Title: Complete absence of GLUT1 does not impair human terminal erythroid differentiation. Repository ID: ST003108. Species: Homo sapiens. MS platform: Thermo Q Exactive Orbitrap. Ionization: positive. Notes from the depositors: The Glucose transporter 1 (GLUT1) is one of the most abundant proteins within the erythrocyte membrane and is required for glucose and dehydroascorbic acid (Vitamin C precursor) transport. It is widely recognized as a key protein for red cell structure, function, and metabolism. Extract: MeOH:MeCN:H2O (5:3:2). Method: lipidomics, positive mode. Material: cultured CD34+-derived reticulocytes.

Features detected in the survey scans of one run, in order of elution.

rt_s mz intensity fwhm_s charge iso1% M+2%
273 149.1325 2.7e4 10 - - -
273 219.0075 2.6e4 25 - - -
273 504.0849 2.5e4 10 - - -
274 209.2011 9.2e4 164 - - -
274 336.2015 4.9e4 85 - - -
274 253.1434 4.6e4 86 - - -
274 225.1485 4.2e4 99 - - -
274 390.2121 3.8e4 73 - - -
274 374.2173 3.5e4 82 - - -
274 219.1744 3.3e4 82 - - -
274 243.1591 3.0e4 73 - - -
274 194.1540 2.9e4 47 - - -
274 180.1383 2.8e4 73 - - -
274 270.1700 2.7e4 31 - - -
274 321.2059 2.7e4 23 - - -
274 211.1692 2.6e4 5 - - -
274 399.2490 2.3e4 16 - - -
275 470.0900 5.5e4 53 - - -
275 318.1910 5.4e4 82 - - -
275 277.1434 3.8e4 89 - - -
275 271.1903 3.7e4 78 - - -
275 252.0197 2.4e4 16 - - -
275 191.1430 2.3e4 17 - - -
276 170.1539 1.2e5 91 - - -
276 199.0965 4.5e4 85 - - -
276 387.1803 3.7e4 86 - - -
276 307.1903 3.5e4 89 - - -
276 272.1492 3.5e4 66 - - -
276 464.9524 3.2e4 30 - - -
276 433.0046 3.1e4 30 - - -
276 430.2435 2.9e4 83 - - -
276 358.2201 2.7e4 17 - - -
276 153.0546 2.6e4 18 - - -
276 229.1071 2.5e4 14 - - -
276 762.4567 2.5e4 10 - - -
276 268.1543 2.5e4 12 - - -
276 300.1806 2.5e4 13 - - -
276 355.2847 2.5e4 9 - - -
276 493.4079 2.4e4 7 - - -
276 467.2434 2.2e4 10 - - -
278 204.0197 1.4e5 73 - - -
278 255.1591 4.9e4 86 - - -
278 248.0503 4.8e4 73 - - -
278 230.0239 4.6e4 66 - - -
278 253.1798 4.0e4 102 - - -
278 267.1715 3.5e4 106 - - -
278 163.1117 3.5e4 95 - - -
278 149.0961 3.3e4 70 - - -
278 216.1231 3.1e4 59 - - -
278 139.0390 2.9e4 27 - - -
278 132.1431 2.7e4 16 - - -
278 502.2355 2.6e4 20 - - -
278 189.0910 2.5e4 12 - - -
279 464.3731 3.0e4 80 - - -
279 332.2066 2.8e4 20 - - -
280 212.0373 1.1e5 63 - - -
280 283.1539 5.1e4 93 - - -
280 450.2484 4.3e4 80 - - -
280 363.2528 4.2e4 100 - - -
280 519.3441 3.4e4 16 - - -
280 283.1903 2.5e4 10 - - -
280 329.1594 2.5e4 9 - - -
280 546.9550 2.4e4 8 - - -
282 288.0658 7.1e4 66 - - -
282 239.1277 5.9e4 87 - - -
282 245.1383 3.1e4 16 - - -
282 301.1648 3.1e4 85 - - -
282 353.3412 2.8e4 36 - - -
282 226.1437 2.4e4 8 - - -
283 430.2588 6.7e4 89 - - -
283 190.1074 5.4e4 83 - - -
283 234.1335 2.4e4 8 - - -
284 239.2248 8.3e4 65 - - -
284 469.0923 7.4e4 47 - - -
284 678.3633 5.8e4 95 1 49 -
284 471.0884 5.1e4 56 - - -
286 211.1935 1.2e5 53 - - -
286 256.1841 7.7e4 153 - - -
286 227.2062 4.9e4 59 - - -
286 213.1906 4.0e4 53 - - -
286 304.2998 3.9e4 108 - - -
286 298.3468 3.6e4 106 - - -
286 326.3779 3.5e4 49 - - -
286 343.2954 3.1e4 52 - - -
286 164.0918 3.0e4 9 - - -
287 206.9919 1.3e5 5 - - -
287 279.1480 1.3e5 6 - - -
287 226.0227 1.1e5 5 - - -
287 216.9812 1.1e5 6 - - -
287 180.1019 1.0e5 57 - - -
287 219.1268 9.9e4 5 - - -
287 208.9908 9.5e4 5 - - -
287 255.1033 9.0e4 4 - - -
287 260.1538 8.9e4 5 - - -
287 239.1061 8.7e4 4 - - -
287 236.0121 7.6e4 6 - - -
287 279.1844 7.0e4 6 - - -
287 263.0915 6.1e4 27 - - -
287 175.9546 6.1e4 5 - - -
287 277.2848 4.3e4 12 - - -
